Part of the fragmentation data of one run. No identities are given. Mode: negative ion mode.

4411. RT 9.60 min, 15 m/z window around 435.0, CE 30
m/z 57.033 (I=36), 87.007 (I=39), 97.064 (I=36), 99.044 (I=23), 102.955 (I=31), 112.984 (I=52), 130.982 (I=26), 132.981 (I=21), 146.960 (I=96), 160.976 (I=17), 164.926 (I=28), 174.955 (I=100), 208.997 (I=44), 236.991 (I=30)

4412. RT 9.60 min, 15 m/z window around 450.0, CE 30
m/z 57.033 (I=25), 59.012 (I=16), 73.028 (I=10), 83.049 (I=13), 87.007 (I=30), 97.065 (I=16), 102.955 (I=23), 112.984 (I=100), 113.059 (I=21), 146.960 (I=47), 174.955 (I=79), 194.981 (I=23), 311.170 (I=10), 338.955 (I=10)

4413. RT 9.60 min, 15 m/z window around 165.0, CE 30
m/z 68.994 (I=100), 102.987 (I=16), 130.982 (I=19), 132.980 (I=4)

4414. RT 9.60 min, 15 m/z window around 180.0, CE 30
m/z 108.995 (I=4), 112.984 (I=9), 118.965 (I=60), 133.028 (I=6), 146.960 (I=100), 168.962 (I=15), 174.955 (I=5), 177.018 (I=22)

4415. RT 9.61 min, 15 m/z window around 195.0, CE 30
m/z 57.033 (I=12), 61.987 (I=28), 87.007 (I=12), 108.995 (I=21), 115.919 (I=16), 123.010 (I=24), 125.023 (I=11), 129.054 (I=18), 152.967 (I=36), 154.946 (I=24), 155.107 (I=17), 166.982 (I=19), 168.962 (I=100), 182.978 (I=26)

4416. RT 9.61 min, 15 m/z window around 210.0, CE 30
m/z 57.033 (I=6), 59.012 (I=6), 144.008 (I=19), 168.962 (I=67), 169.961 (I=7), 170.958 (I=5), 182.978 (I=100), 183.977 (I=10), 184.974 (I=10), 196.993 (I=13), 197.991 (I=22), 200.989 (I=8), 204.029 (I=6), 207.012 (I=5)

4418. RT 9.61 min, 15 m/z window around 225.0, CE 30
m/z 102.987 (I=6), 130.982 (I=19), 132.980 (I=7), 146.960 (I=5), 152.967 (I=20), 158.977 (I=9), 164.967 (I=5), 166.983 (I=22), 180.965 (I=5), 194.981 (I=6), 196.993 (I=100), 197.994 (I=12), 198.990 (I=8)

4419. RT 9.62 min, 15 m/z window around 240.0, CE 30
m/z 57.033 (I=10), 59.012 (I=7), 87.007 (I=27), 97.064 (I=7), 102.955 (I=22), 104.952 (I=7), 118.965 (I=22), 132.980 (I=12), 146.960 (I=100), 150.991 (I=19), 174.955 (I=73), 181.001 (I=20), 208.996 (I=29), 209.997 (I=7)

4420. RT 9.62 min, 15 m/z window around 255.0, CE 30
m/z 112.984 (I=11), 255.197 (I=6), 255.233 (I=100)

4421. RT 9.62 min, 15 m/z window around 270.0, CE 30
m/z 57.033 (I=26), 59.012 (I=22), 87.007 (I=30), 96.959 (I=98), 102.987 (I=23), 127.111 (I=19), 130.982 (I=67), 134.036 (I=38), 151.002 (I=24), 158.977 (I=39), 265.147 (I=62), 269.045 (I=100), 269.212 (I=24), 269.246 (I=26)

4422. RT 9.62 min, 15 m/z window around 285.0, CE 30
m/z 68.994 (I=4), 130.982 (I=9), 146.960 (I=12), 174.955 (I=9), 194.980 (I=5), 224.984 (I=7), 252.979 (I=10), 281.248 (I=9), 283.264 (I=100), 284.267 (I=21), 285.040 (I=8)

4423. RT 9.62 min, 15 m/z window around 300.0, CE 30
m/z 96.959 (I=19), 102.955 (I=63), 108.020 (I=22), 112.984 (I=29), 130.982 (I=36), 132.980 (I=26), 146.960 (I=100), 158.977 (I=28), 164.926 (I=19), 174.955 (I=48), 183.012 (I=29), 208.997 (I=19), 297.153 (I=61), 297.244 (I=33)

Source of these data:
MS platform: Thermo Q Exactive Orbitrap
Preparation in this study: His6-tagged bait purified on Ni-NTA magnetic beads, size-exclusion cleanup, ligands released in 80% methanol; C18 reversed-phase LC, Q Exactive Orbitrap, positive and negative full MS 50-1000 m/z at 70,000 resolution.
Run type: standard
Material: small molecule standard mixes
Method: negative ion mode, C18 reversed phase
Sample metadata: pulldowngroup: standards; sample source: standards (STD)
Title: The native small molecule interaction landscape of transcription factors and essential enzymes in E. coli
